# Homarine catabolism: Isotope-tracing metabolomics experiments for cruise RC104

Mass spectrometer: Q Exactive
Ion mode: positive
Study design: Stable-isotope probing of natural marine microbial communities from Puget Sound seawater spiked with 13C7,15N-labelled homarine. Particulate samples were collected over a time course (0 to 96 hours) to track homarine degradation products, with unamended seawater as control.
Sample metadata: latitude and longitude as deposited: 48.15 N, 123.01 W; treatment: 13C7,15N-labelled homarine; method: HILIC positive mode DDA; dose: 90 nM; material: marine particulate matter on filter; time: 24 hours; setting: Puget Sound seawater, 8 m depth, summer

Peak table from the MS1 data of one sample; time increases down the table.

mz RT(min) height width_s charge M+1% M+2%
155.087 9.83 7.4e3 11 - - -
109.083 9.83 6.3e3 24 - - -
172.133 9.85 1.4e4 26 - - -
130.134 9.85 1.2e4 76 - - -
802.963 9.85 1.0e4 8 - - -
214.943 9.85 8.7e3 16 - - -
260.890 9.85 7.1e3 12 - - -
132.130 9.88 1.5e4 12 - - -
763.970 9.88 1.3e4 11 - - -
798.969 9.88 1.1e4 9 - - -
132.076 9.88 6.8e3 11 - - -
232.988 9.88 6.6e3 11 - - -
761.971 9.90 1.4e4 16 - - -
785.047 9.90 1.2e4 12 - - -
129.097 9.90 9.6e3 11 - - -
765.966 9.90 9.6e3 8 - - -
196.037 9.90 7.9e3 17 - - -
804.960 9.90 6.5e3 5 - - -
757.016 9.92 3.9e4 32 - - -
759.014 9.92 3.7e4 22 - - -
755.020 9.92 3.0e4 30 - - -
761.011 9.92 2.5e4 27 - - -
218.150 9.92 1.4e4 15 - - -
759.974 9.92 1.2e4 5 - - -
800.966 9.92 1.1e4 7 - - -
229.199 9.92 7.8e3 13 - - -
193.134 9.92 6.3e3 22 - - -
300.165 9.95 4.3e4 9 - - -
144.078 9.95 4.3e4 16 - - -
131.710 9.95 3.4e4 8 - - -
140.011 9.95 2.5e4 43 - - -
132.495 9.95 1.9e4 14 - - -
743.095 9.95 1.6e4 15 - - -
739.101 9.95 1.6e4 20 - - -
215.089 9.95 1.5e4 37 - - -
114.105 9.95 1.2e4 17 - - -
222.112 9.95 1.1e4 123 - - -
745.092 9.95 1.0e4 13 - - -
140.997 9.95 7.5e3 30 - - -
206.085 9.95 6.9e3 26 - - -
272.134 9.97 4.5e4 15 - - -
135.084 9.97 3.8e4 36 - - -
132.496 9.97 3.5e4 11 - - -
111.039 9.97 1.6e4 18 - - -
737.103 9.97 1.1e4 7 - - -
734.043 9.97 9.3e3 8 - - -
90.055 9.97 8.6e3 44 - - -
236.074 9.97 8.0e3 37 - - -
220.169 9.97 6.0e3 12 - - -
173.092 9.99 3.6e4 16 - - -
255.107 9.99 1.5e4 12 - - -
164.136 9.99 1.3e4 30 - - -
93.022 9.99 1.2e4 119 - - -
65.027 9.99 9.5e3 19 - - -
206.102 9.99 8.7e3 56 - - -
229.155 9.99 7.1e3 12 - - -
176.143 9.99 6.9e3 16 - - -
172.037 10.01 4.9e4 38 - - -
151.042 10.01 2.4e4 15 - - -
128.071 10.01 1.7e4 22 - - -
188.092 10.01 1.5e4 26 - - -
313.143 10.01 1.2e4 100 - - -
123.044 10.01 1.2e4 11 - - -
763.008 10.01 1.1e4 21 - - -
738.036 10.01 9.2e3 11 - - -
195.122 10.01 8.9e3 18 - - -
187.126 10.01 8.5e3 36 - - -
73.040 10.01 6.6e3 63 - - -
73.085 10.03 4.6e4 145 - - -
165.055 10.06 2.2e4 15 - - -
575.033 10.06 1.2e4 16 - - -
172.152 10.06 1.2e4 27 - - -
145.061 10.08 5.0e4 14 - - -
136.075 10.08 3.2e4 27 - - -
98.060 10.08 2.7e4 15 - - -
82.945 10.08 1.7e4 36 - - -
216.096 10.12 1.9e4 24 - - -
151.083 10.14 3.3e4 25 - - -
124.041 10.14 2.7e4 18 - - -
166.046 10.14 2.5e4 28 - - -
62.019 10.14 2.4e4 6 - - -
149.082 10.14 1.7e4 8 - - -
167.100 10.14 1.5e4 6 - - -
135.027 10.16 4.5e4 15 - - -
166.109 10.16 4.1e4 19 - - -
135.193 10.16 3.0e4 20 - - -
168.103 10.16 3.0e4 20 - - -
139.042 10.18 3.0e4 15 - - -
215.089 10.18 2.4e4 18 - - -
88.022 10.18 2.4e4 18 - - -
62.019 10.20 4.3e4 8 - - -
164.090 10.20 2.7e4 25 - - -
166.102 10.20 2.6e4 24 - - -
174.995 10.20 1.5e4 21 - - -
123.630 10.20 1.0e4 11 - - -
61.040 10.22 4.7e4 44 - - -
164.136 10.22 2.0e4 8 - - -
61.011 10.24 3.9e4 10 - - -
114.055 10.26 4.9e4 20 - - -
417.555 10.26 2.7e4 22 - - -
215.089 10.26 2.0e4 15 - - -
135.089 10.26 1.9e4 12 - - -
492.323 10.26 1.4e4 13 - - -
81.045 10.29 4.8e4 229 - - -
60.058 10.29 4.5e4 61 - - -
129.102 10.29 3.0e4 14 - - -
135.064 10.31 5.0e4 21 - - -
135.075 10.31 4.7e4 10 - - -
134.936 10.31 3.2e4 15 - - -
131.072 10.31 3.1e4 10 - - -
71.038 10.31 2.8e4 10 - - -
105.091 10.31 2.4e4 35 - - -
124.041 10.31 1.9e4 10 - - -
551.560 10.31 1.6e4 17 - - -
125.071 10.31 1.6e4 70 - - -
206.139 10.31 1.4e4 9 - - -
366.549 10.31 1.3e4 26 - - -
174.113 10.33 4.1e4 25 - - -
163.092 10.33 3.1e4 21 - - -
61.011 10.33 2.0e4 7 - - -
143.154 10.33 1.9e4 41 - - -
112.089 10.33 1.8e4 14 - - -
714.564 10.33 1.5e4 19 - - -
213.094 10.33 1.5e4 21 - - -
88.040 10.33 1.3e4 11 - - -
716.025 10.35 4.1e4 42 - - -
101.071 10.35 3.9e4 17 - - -
158.118 10.35 3.5e4 19 - - -
284.197 10.35 3.0e4 10 - - -
162.089 10.35 3.0e4 17 - - -
178.123 10.35 2.8e4 46 - - -
419.552 10.35 2.8e4 28 - - -
101.083 10.35 2.5e4 13 - - -
185.128 10.35 2.5e4 18 - - -
69.045 10.35 2.2e4 13 - - -
128.688 10.35 1.9e4 11 - - -
240.142 10.35 1.3e4 16 - - -
109.076 10.35 1.1e4 67 - - -
88.064 10.37 4.4e4 37 - - -
720.055 10.37 4.1e4 7 - - -
135.021 10.37 3.7e4 21 - - -
67.042 10.37 3.0e4 46 - - -
337.051 10.37 2.6e4 26 - - -
662.060 10.37 2.4e4 16 - - -
364.551 10.37 2.2e4 19 - - -
875.572 10.37 1.6e4 10 - - -
304.248 10.37 1.2e4 17 - - -
605.063 10.39 5.0e4 21 - - -
606.061 10.39 4.4e4 23 - - -
877.069 10.39 3.7e4 29 1 42 -
84.058 10.39 3.1e4 57 - - -
450.048 10.39 2.7e4 32 - - -
549.065 10.39 2.7e4 30 - - -
222.116 10.39 2.0e4 17 - - -
365.550 10.39 1.9e4 7 - - -
93.022 10.39 1.7e4 6 - - -
821.070 10.39 1.7e4 25 - - -
165.147 10.39 1.1e4 31 - - -
157.170 10.39 1.0e4 20 - - -
447.052 10.41 3.6e4 22 - - -
395.047 10.41 3.4e4 30 - - -
714.028 10.41 2.4e4 46 - - -
870.079 10.41 2.1e4 26 - - -
270.148 10.41 1.3e4 40 - - -
186.185 10.41 1.1e4 21 - - -
287.044 10.43 5.1e4 32 - - -
130.050 10.43 4.0e4 26 - - -
658.066 10.43 2.5e4 25 - - -
604.064 10.43 2.1e4 32 - - -
554.555 10.43 1.8e4 23 - - -
416.556 10.43 1.5e4 19 - - -
91.042 10.43 1.2e4 14 - - -
71.069 10.43 9.7e3 35 - - -
501.054 10.45 5.1e4 25 - - -
871.077 10.45 3.7e4 16 - - -
553.557 10.45 2.7e4 23 - - -
722.016 10.45 2.4e4 38 - - -
660.063 10.45 2.4e4 18 - - -
274.274 10.45 1.5e4 13 - - -
107.061 10.45 1.1e4 12 - - -
104.037 10.45 1.0e4 93 - - -
107.088 10.45 7.2e3 16 - - -
497.060 10.48 4.2e4 27 - - -
418.553 10.48 3.7e4 18 - - -
720.019 10.48 3.6e4 52 - - -
106.042 10.48 3.3e4 50 - - -
442.059 10.48 3.3e4 22 - - -
503.051 10.48 2.7e4 32 - - -
557.053 10.48 2.5e4 25 1 43 -
237.146 10.48 2.0e4 15 - - -
712.567 10.48 1.8e4 25 - - -
713.566 10.48 1.7e4 29 - - -
495.063 10.48 1.4e4 26 - - -
90.061 10.48 1.4e4 53 - - -
94.546 10.48 1.2e4 51 - - -
472.555 10.48 1.1e4 15 - - -
165.058 10.48 1.1e4 12 - - -
157.987 10.48 9.7e3 47 - - -
172.097 10.48 9.5e3 50 - - -
548.066 10.48 9.1e3 15 - - -
184.181 10.48 6.7e3 14 - - -
73.077 10.50 2.6e4 269 - - -
71.038 10.50 2.2e4 23 - - -
341.045 10.50 2.1e4 25 - - -
552.559 10.50 2.0e4 19 - - -
739.101 10.50 1.9e4 29 - - -
872.575 10.50 1.6e4 15 - - -
817.075 10.50 1.5e4 9 - - -
869.080 10.50 1.0e4 38 - - -
188.128 10.50 9.9e3 43 - - -
149.027 10.50 9.6e3 25 - - -
82.053 10.50 9.1e3 79 - - -
128.118 10.50 6.2e3 18 - - -
102.055 10.50 6.1e3 9 - - -
108.081 10.52 4.3e4 160 - - -
339.048 10.52 3.8e4 29 - - -
175.108 10.52 2.6e4 22 - - -
312.547 10.52 2.2e4 30 - - -
313.545 10.52 2.1e4 29 - - -
741.098 10.52 2.0e4 42 - - -
147.068 10.52 1.1e4 8 - - -
550.562 10.52 1.1e4 11 - - -
611.054 10.52 1.1e4 9 - - -
725.049 10.52 6.4e3 12 - - -
344.041 10.54 3.0e4 40 - - -
389.056 10.54 2.9e4 31 - - -
420.550 10.54 2.1e4 32 - - -
743.095 10.54 1.8e4 22 - - -
117.955 10.54 1.5e4 50 - - -
505.048 10.54 1.1e4 16 - - -
341.008 10.54 7.9e3 19 - - -
151.096 10.54 6.8e3 19 - - -
207.983 10.54 6.6e3 39 - - -
151.042 10.56 4.6e4 14 - - -
283.050 10.56 4.3e4 40 - - -
311.548 10.56 3.4e4 27 - - -
274.201 10.56 1.2e4 18 - - -
555.554 10.56 1.1e4 25 - - -
117.102 10.56 7.5e3 106 - - -
115.087 10.59 1.3e4 17 - - -
112.089 10.59 1.3e4 14 - - -
202.100 10.59 1.2e4 15 - - -
181.999 10.59 1.1e4 21 - - -
179.064 10.59 7.5e3 11 - - -
367.547 10.59 7.2e3 17 - - -
310.550 10.61 1.8e4 22 - - -
289.041 10.61 1.8e4 29 - - -
97.029 10.61 1.6e4 21 - - -
745.092 10.61 1.1e4 35 - - -
222.112 10.61 7.4e3 21 - - -
190.050 10.61 6.7e3 25 - - -
255.107 10.63 4.2e4 18 - - -
152.983 10.63 1.5e4 46 - - -
133.063 10.63 1.1e4 23 - - -
163.060 10.63 7.9e3 14 - - -
202.094 10.66 2.3e4 16 - - -
93.055 10.66 1.1e4 15 - - -
157.036 10.66 8.5e3 24 - - -
141.113 10.66 6.9e3 14 - - -
106.053 10.68 1.5e4 80 - - -
219.047 10.68 9.4e3 14 - - -
234.134 10.68 8.1e3 29 - - -
137.107 10.68 6.8e3 33 - - -
124.041 10.70 1.3e4 22 - - -
85.029 10.70 9.6e3 21 - - -
879.065 10.70 7.6e3 10 - - -
143.004 10.70 7.4e3 37 - - -
208.170 10.70 6.2e3 24 - - -
204.123 10.72 2.8e4 24 - - -
330.137 10.72 1.5e4 20 - - -
186.971 10.72 1.4e4 44 - - -
188.968 10.72 1.0e4 40 - - -
101.079 10.72 8.7e3 10 - - -
261.144 10.72 7.9e3 28 - - -
199.169 10.72 7.2e3 25 - - -
102.055 10.72 7.0e3 6 - - -
199.996 10.75 5.9e3 17 - - -
138.022 10.77 3.6e4 36 - - -
173.059 10.77 1.4e4 21 - - -
133.968 10.77 8.7e3 37 - - -
192.069 10.77 6.9e3 9 - - -
174.995 10.80 3.8e4 47 - - -
201.123 10.80 1.4e4 25 - - -
178.014 10.80 1.1e4 17 - - -
172.991 10.80 8.9e3 38 - - -
179.064 10.80 7.7e3 24 - - -
142.086 10.80 6.0e3 18 - - -
170.958 10.82 2.8e4 43 - - -
124.006 10.82 2.2e4 36 - - -
171.097 10.82 2.0e4 21 - - -
245.095 10.82 8.8e3 46 - - -
182.048 10.82 7.8e3 20 - - -
164.960 10.82 7.6e3 14 - - -
134.081 10.85 3.2e4 21 - - -
173.021 10.85 1.3e4 22 - - -
213.094 10.85 7.4e3 24 - - -
162.128 10.87 9.9e3 103 - - -
102.067 10.87 8.1e3 13 - - -
256.165 10.87 7.6e3 30 - - -
163.074 10.87 6.8e3 31 - - -
292.115 10.89 2.5e4 21 - - -
140.011 10.89 2.1e4 22 - - -
269.039 10.89 1.5e4 21 - - -
248.124 10.89 1.1e4 32 - - -
149.082 10.89 1.0e4 21 - - -
187.984 10.89 7.7e3 25 - - -
95.086 10.89 7.4e3 97 - - -
170.129 10.89 6.9e3 38 - - -
261.097 10.89 6.7e3 10 - - -
95.019 10.89 6.0e3 23 - - -
101.108 10.92 5.3e4 66 - - -
194.010 10.92 4.3e4 55 - - -
259.129 10.92 1.7e4 18 - - -
138.066 10.92 7.1e3 20 - - -
147.076 10.94 5.0e4 24 - - -
103.071 10.94 4.5e4 21 - - -
103.077 10.94 3.0e4 24 - - -
121.081 10.94 1.8e4 22 - - -
165.086 10.94 1.5e4 21 - - -
121.088 10.94 1.2e4 22 - - -
112.089 10.94 1.2e4 8 - - -
189.123 10.94 1.2e4 45 - - -
145.053 10.94 6.9e3 20 - - -
160.977 10.94 6.2e3 9 - - -
166.083 10.96 4.4e4 24 - - -
150.079 10.96 3.8e4 22 - - -
166.089 10.96 2.6e4 21 - - -
150.086 10.96 2.1e4 22 - - -
165.080 10.96 1.8e4 21 - - -
128.071 10.96 1.4e4 38 - - -
134.096 10.96 9.2e3 36 - - -
196.007 10.98 2.9e4 53 - - -
102.074 10.98 1.1e4 22 - - -
170.994 10.98 1.1e4 40 - - -
102.067 10.98 1.0e4 7 - - -
149.076 10.98 9.6e3 20 - - -
110.060 10.98 6.9e3 17 - - -
126.103 10.98 6.4e3 23 - - -
174.087 11.00 2.7e4 21 - - -
184.112 11.00 2.0e4 23 - - -
176.992 11.00 1.4e4 38 - - -
141.066 11.00 1.3e4 12 - - -
94.547 11.00 8.6e3 20 - - -
179.162 11.00 7.3e3 65 - - -
178.098 11.00 7.0e3 19 - - -
211.984 11.03 4.3e4 51 - - -
160.073 11.03 1.4e4 17 - - -
173.092 11.03 9.7e3 18 - - -
185.987 11.03 9.5e3 43 - - -
166.050 11.03 7.3e3 24 - - -
101.035 11.03 5.9e3 19 - - -
125.082 11.03 5.8e3 13 - - -
199.014 11.05 2.0e4 51 - - -
253.141 11.05 1.3e4 16 - - -
183.034 11.05 1.1e4 53 - - -
368.496 11.05 1.0e4 21 - - -
183.109 11.05 1.0e4 23 - - -
715.544 11.05 8.2e3 14 - - -
554.538 11.05 7.3e3 18 - - -
173.129 11.05 6.4e3 23 - - -
168.961 11.08 4.2e4 49 - - -
275.135 11.08 3.8e4 21 - - -
175.108 11.08 3.2e4 14 - - -
193.134 11.08 1.2e4 53 - - -
278.140 11.08 1.2e4 14 - - -
146.075 11.08 1.1e4 91 - - -
192.087 11.08 8.6e3 29 - - -
568.073 11.08 7.9e3 10 - - -
198.004 11.08 7.7e3 7 - - -
166.957 11.08 7.5e3 31 - - -
153.051 11.08 7.0e3 21 - - -
356.118 11.08 6.7e3 16 - - -
163.075 11.08 6.3e3 9 - - -
141.113 11.08 5.8e3 9 - - -
143.045 11.10 3.3e4 37 - - -
184.030 11.10 2.8e4 38 - - -
203.139 11.10 2.0e4 24 - - -
180.105 11.10 1.8e4 17 - - -
727.082 11.10 8.8e3 13 - - -
567.074 11.10 7.5e3 11 - - -
555.536 11.10 6.1e3 17 - - -
124.041 11.13 3.8e4 6 - - -
115.958 11.13 3.8e4 55 - - -
160.097 11.13 2.1e4 19 - - -
191.103 11.13 1.8e4 16 - - -
217.118 11.13 1.7e4 14 - - -
179.102 11.13 1.6e4 20 - - -
429.137 11.13 1.6e4 10 - - -
177.095 11.13 1.3e4 24 - - -
345.002 11.13 1.1e4 43 - - -
159.017 11.13 9.8e3 41 - - -
609.007 11.13 9.0e3 6 - - -
366.499 11.13 8.4e3 21 - - -
141.006 11.15 2.4e4 20 - - -
232.038 11.15 2.4e4 9 - - -
196.119 11.15 9.0e3 10 - - -
309.908 11.15 7.2e3 6 - - -
192.100 11.15 7.1e3 12 - - -
217.894 11.15 6.6e3 9 - - -
127.100 11.17 5.2e4 6 - - -
